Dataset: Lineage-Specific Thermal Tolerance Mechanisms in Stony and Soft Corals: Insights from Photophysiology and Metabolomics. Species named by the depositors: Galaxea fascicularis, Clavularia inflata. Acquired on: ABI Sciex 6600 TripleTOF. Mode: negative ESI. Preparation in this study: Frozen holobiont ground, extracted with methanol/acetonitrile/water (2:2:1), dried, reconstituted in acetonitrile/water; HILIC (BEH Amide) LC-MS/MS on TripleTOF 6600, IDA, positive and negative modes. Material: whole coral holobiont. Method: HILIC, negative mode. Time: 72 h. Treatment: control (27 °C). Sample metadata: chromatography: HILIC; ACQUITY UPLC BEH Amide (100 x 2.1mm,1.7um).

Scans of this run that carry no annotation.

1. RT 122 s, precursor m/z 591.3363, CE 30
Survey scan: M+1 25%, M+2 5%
| m/z | rel. int. |
|---|---|
| 564.3251 | 999 |
| 591.3419 | 434 |
| 514.2979 | 102 |
| 393.2379 | 86 |
| 504.3116 | 15 |

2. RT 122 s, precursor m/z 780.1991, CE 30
| m/z | rel. int. |
|---|---|
| 607.1808 | 999 |
| 730.5477 | 616 |
| 728.5582 | 376 |
| 531.1707 | 321 |
| 157.9929 | 303 |
| 531.1530 | 292 |
| 706.5519 | 286 |
| 780.2045 | 212 |
| 303.2353 | 176 |
| 730.6173 | 171 |
| 331.2627 | 150 |
| 503.1793 | 142 |
| 575.1523 | 122 |
| 753.5319 | 104 |
| 607.1481 | 94 |
| 730.5734 | 69 |
| 301.2119 | 66 |
| 607.2361 | 62 |

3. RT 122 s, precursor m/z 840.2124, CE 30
| m/z | rel. int. |
|---|---|
| 667.2038 | 999 |
| 766.5378 | 945 |
| 607.1821 | 588 |
| 766.5662 | 290 |
| 766.4972 | 218 |
| 780.5931 | 129 |
| 780.1963 | 123 |
| 531.1570 | 101 |
| 822.5815 | 93 |
| 796.5662 | 65 |
| 719.4618 | 56 |
| 157.9924 | 52 |
| 790.5507 | 52 |
| 667.3182 | 48 |
| 667.2458 | 42 |
| 780.5654 | 39 |
| 778.5320 | 39 |
| 778.5541 | 39 |
| 766.6044 | 38 |
| 752.5345 | 38 |
| 667.1497 | 36 |
| 303.2306 | 32 |
| 87.0133 | 30 |
| 763.5516 | 26 |
| 255.2309 | 22 |
| 720.4853 | 12 |

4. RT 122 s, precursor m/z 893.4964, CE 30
| m/z | rel. int. |
|---|---|
| 720.4877 | 999 |
| 720.5437 | 153 |
| 819.5850 | 109 |
| 893.5042 | 85 |
| 819.5557 | 75 |
| 819.5345 | 54 |
| 301.2094 | 41 |
| 819.6229 | 27 |
| 818.5988 | 27 |
| 436.2851 | 20 |
| 749.4542 | 13 |

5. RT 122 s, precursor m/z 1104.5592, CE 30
| m/z | rel. int. |
|---|---|
| 1104.5615 | 999 |
| 931.5600 | 383 |
| 655.3219 | 239 |
| 931.5131 | 187 |
| 673.3502 | 117 |
| 174.0226 | 106 |
| 172.0062 | 89 |
| 275.1932 | 80 |
| 415.1403 | 66 |
| 397.1339 | 64 |
| 931.6093 | 59 |
| 379.1118 | 50 |
| 673.3257 | 50 |
| 345.0184 | 48 |
| 80.9647 | 43 |
| 681.3312 | 17 |
| 430.2053 | 13 |
| 79.9583 | 6 |

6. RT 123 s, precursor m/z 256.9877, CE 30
| m/z | rel. int. |
|---|---|
| 79.9564 | 999 |
| 172.0031 | 264 |
| 59.0123 | 87 |
| 42.0005 | 49 |
| 60.0171 | 39 |
| 40.0193 | 32 |
| 96.9578 | 25 |
| 61.9894 | 20 |

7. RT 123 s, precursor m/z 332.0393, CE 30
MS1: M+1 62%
| m/z | rel. int. |
|---|---|
| 79.9572 | 999 |
| 198.0220 | 874 |
| 136.0435 | 724 |
| 159.0274 | 626 |
| 172.0028 | 489 |
| 97.0283 | 367 |
| 71.0159 | 314 |
| 59.0109 | 286 |

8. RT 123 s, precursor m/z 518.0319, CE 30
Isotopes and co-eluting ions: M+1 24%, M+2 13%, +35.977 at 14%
| m/z | rel. int. |
|---|---|
| 345.0222 | 999 |
| 172.0060 | 303 |
| 345.0532 | 186 |
| 157.9896 | 101 |
| 158.0018 | 31 |
| 265.0523 | 23 |

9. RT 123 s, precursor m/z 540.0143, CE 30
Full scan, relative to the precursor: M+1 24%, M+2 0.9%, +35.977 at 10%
| m/z | rel. int. |
|---|---|
| 367.1980 | 999 |
| 345.0276 | 968 |
| 352.9945 | 816 |
| 460.0626 | 559 |
| 540.0189 | 404 |
| 112.0368 | 368 |
| 157.9956 | 218 |

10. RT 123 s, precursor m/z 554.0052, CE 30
| m/z | rel. int. |
|---|---|
| 157.9913 | 999 |
| 381.2588 | 703 |
| 207.9868 | 346 |
| 381.2838 | 176 |

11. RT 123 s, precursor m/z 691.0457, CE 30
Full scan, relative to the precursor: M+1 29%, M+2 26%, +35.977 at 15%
| m/z | rel. int. |
|---|---|
| 345.0209 | 999 |
| 172.0076 | 121 |
| 265.0535 | 105 |
| 157.9909 | 15 |

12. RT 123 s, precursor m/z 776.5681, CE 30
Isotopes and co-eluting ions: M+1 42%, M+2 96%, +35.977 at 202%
| m/z | rel. int. |
|---|---|
| 702.5436 | 999 |
| 776.5665 | 402 |
| 253.2185 | 52 |
| 716.5343 | 39 |
| 331.2672 | 23 |
| 724.5156 | 23 |
| 717.5146 | 22 |
| 724.5421 | 11 |
| 702.4915 | 11 |

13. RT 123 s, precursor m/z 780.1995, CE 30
| m/z | rel. int. |
|---|---|
| 607.1754 | 999 |
| 702.5487 | 430 |
| 531.1779 | 417 |
| 730.5690 | 320 |
| 157.9916 | 204 |
| 331.2576 | 170 |
| 728.5629 | 168 |
| 776.5383 | 139 |
| 303.2404 | 130 |
| 333.2605 | 114 |
| 433.3063 | 104 |
| 706.5488 | 99 |
| 531.1352 | 86 |
| 61.9875 | 79 |
| 776.5774 | 70 |
| 332.2903 | 45 |
| 230.0119 | 38 |

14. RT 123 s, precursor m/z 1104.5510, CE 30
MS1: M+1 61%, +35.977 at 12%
| m/z | rel. int. |
|---|---|
| 1104.5659 | 999 |
| 931.5481 | 634 |
| 655.3301 | 272 |
| 673.3385 | 229 |
| 174.0207 | 169 |
| 345.0182 | 115 |
| 397.1320 | 97 |
| 172.0148 | 23 |
| 629.3349 | 22 |

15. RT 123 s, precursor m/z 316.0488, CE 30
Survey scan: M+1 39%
| m/z | rel. int. |
|---|---|
| 172.0076 | 999 |
| 79.9579 | 835 |
| 157.9934 | 710 |
| 59.0152 | 264 |
| 79.9615 | 264 |
| 61.9910 | 193 |
| 242.0209 | 153 |
| 172.0219 | 129 |
| 188.0018 | 67 |

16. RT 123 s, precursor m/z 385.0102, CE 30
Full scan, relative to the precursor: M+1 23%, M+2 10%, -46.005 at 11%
| m/z | rel. int. |
|---|---|
| 59.0149 | 999 |
| 174.0228 | 592 |
| 172.0056 | 588 |
| 158.0001 | 507 |
| 190.0153 | 433 |
| 157.9857 | 338 |
| 79.9563 | 321 |
| 188.0022 | 307 |
| 129.0213 | 306 |
| 61.9888 | 282 |

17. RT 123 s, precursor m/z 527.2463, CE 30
| m/z | rel. int. |
|---|---|
| 483.2198 | 999 |
| 527.2505 | 541 |
| 483.2557 | 53 |
| 492.3169 | 42 |
| 481.1958 | 42 |
| 455.2094 | 35 |
| 331.2555 | 32 |
| 468.2040 | 26 |
| 464.3113 | 23 |
| 253.0969 | 22 |
| 482.1967 | 18 |
| 482.2197 | 18 |

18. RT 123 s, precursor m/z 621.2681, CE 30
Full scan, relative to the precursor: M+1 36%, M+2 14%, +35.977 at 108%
| m/z | rel. int. |
|---|---|
| 577.2407 | 999 |
| 547.3441 | 135 |
| 328.2318 | 65 |
| 513.2526 | 51 |
| 327.2334 | 48 |
| 513.2351 | 48 |
| 284.2332 | 29 |
| 486.2311 | 27 |
| 594.3842 | 23 |
| 562.2218 | 22 |
| 334.1536 | 17 |
| 575.3972 | 15 |
| 273.9939 | 13 |
| 486.2096 | 10 |

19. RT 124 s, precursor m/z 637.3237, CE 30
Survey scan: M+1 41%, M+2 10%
| m/z | rel. int. |
|---|---|
| 464.3095 | 999 |
| 557.2280 | 30 |
| 555.2788 | 16 |
| 464.3724 | 12 |
| 583.2449 | 10 |

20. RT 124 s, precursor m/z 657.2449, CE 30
| m/z | rel. int. |
|---|---|
| 577.2433 | 999 |
| 657.2493 | 27 |
| 630.4382 | 23 |
| 621.2863 | 19 |
| 465.3168 | 18 |
| 484.2790 | 18 |

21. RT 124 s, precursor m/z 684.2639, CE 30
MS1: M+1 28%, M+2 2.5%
| m/z | rel. int. |
|---|---|
| 577.2421 | 999 |
| 657.5046 | 183 |
| 481.4210 | 54 |
| 61.9904 | 37 |
| 481.4382 | 30 |
| 621.2545 | 27 |
| 558.2773 | 26 |
| 513.2543 | 19 |
| 59.0118 | 14 |

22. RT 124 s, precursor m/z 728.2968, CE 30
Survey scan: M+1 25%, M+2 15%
| m/z | rel. int. |
|---|---|
| 555.2876 | 999 |
| 555.2695 | 303 |
| 676.5312 | 33 |

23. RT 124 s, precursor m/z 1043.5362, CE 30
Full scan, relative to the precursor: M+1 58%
| m/z | rel. int. |
|---|---|
| 1043.5426 | 999 |
| 1040.1951 | 33 |
| 655.3275 | 21 |
| 716.5046 | 14 |
| 379.1271 | 6 |

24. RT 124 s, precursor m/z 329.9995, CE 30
| m/z | rel. int. |
|---|---|
| 61.9890 | 999 |
| 157.1191 | 482 |
| 172.0057 | 403 |
| 79.9566 | 241 |
| 42.0004 | 150 |
| 59.0124 | 118 |

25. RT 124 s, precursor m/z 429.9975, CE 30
| m/z | rel. int. |
|---|---|
| 172.0075 | 999 |
| 61.9879 | 759 |
| 345.0258 | 660 |
| 174.0089 | 201 |
| 59.0170 | 117 |

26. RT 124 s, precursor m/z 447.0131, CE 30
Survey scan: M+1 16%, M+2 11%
| m/z | rel. int. |
|---|---|
| 150.0529 | 999 |
| 273.9997 | 220 |
| 87.0080 | 99 |
| 230.0109 | 61 |
| 59.0151 | 20 |

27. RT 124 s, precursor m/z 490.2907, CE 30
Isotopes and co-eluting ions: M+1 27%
| m/z | rel. int. |
|---|---|
| 490.2902 | 999 |
| 419.2547 | 172 |
| 401.2443 | 153 |
| 152.9927 | 66 |
| 61.9888 | 63 |
| 185.0332 | 31 |
| 78.9571 | 27 |
| 265.2531 | 25 |
| 59.0138 | 18 |
| 293.2881 | 13 |

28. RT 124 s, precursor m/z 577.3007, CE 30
| m/z | rel. int. |
|---|---|
| 577.3043 | 999 |
| 339.0764 | 567 |
| 513.2458 | 480 |
| 490.2854 | 142 |
| 464.3053 | 111 |
| 462.2891 | 83 |
| 299.0374 | 67 |
| 229.9658 | 58 |
| 339.0980 | 24 |
| 253.1097 | 20 |

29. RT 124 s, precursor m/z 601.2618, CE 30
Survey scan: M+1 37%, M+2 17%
| m/z | rel. int. |
|---|---|
| 557.2317 | 999 |
| 305.1774 | 327 |
| 347.2580 | 293 |
| 539.2227 | 229 |
| 253.0896 | 188 |
| 557.2614 | 139 |
| 497.2061 | 132 |
| 557.2103 | 70 |

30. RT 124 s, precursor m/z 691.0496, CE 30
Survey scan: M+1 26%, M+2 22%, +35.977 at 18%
| m/z | rel. int. |
|---|---|
| 345.0223 | 999 |
| 464.3095 | 48 |
| 265.0605 | 46 |
| 172.0063 | 22 |
| 345.0425 | 21 |
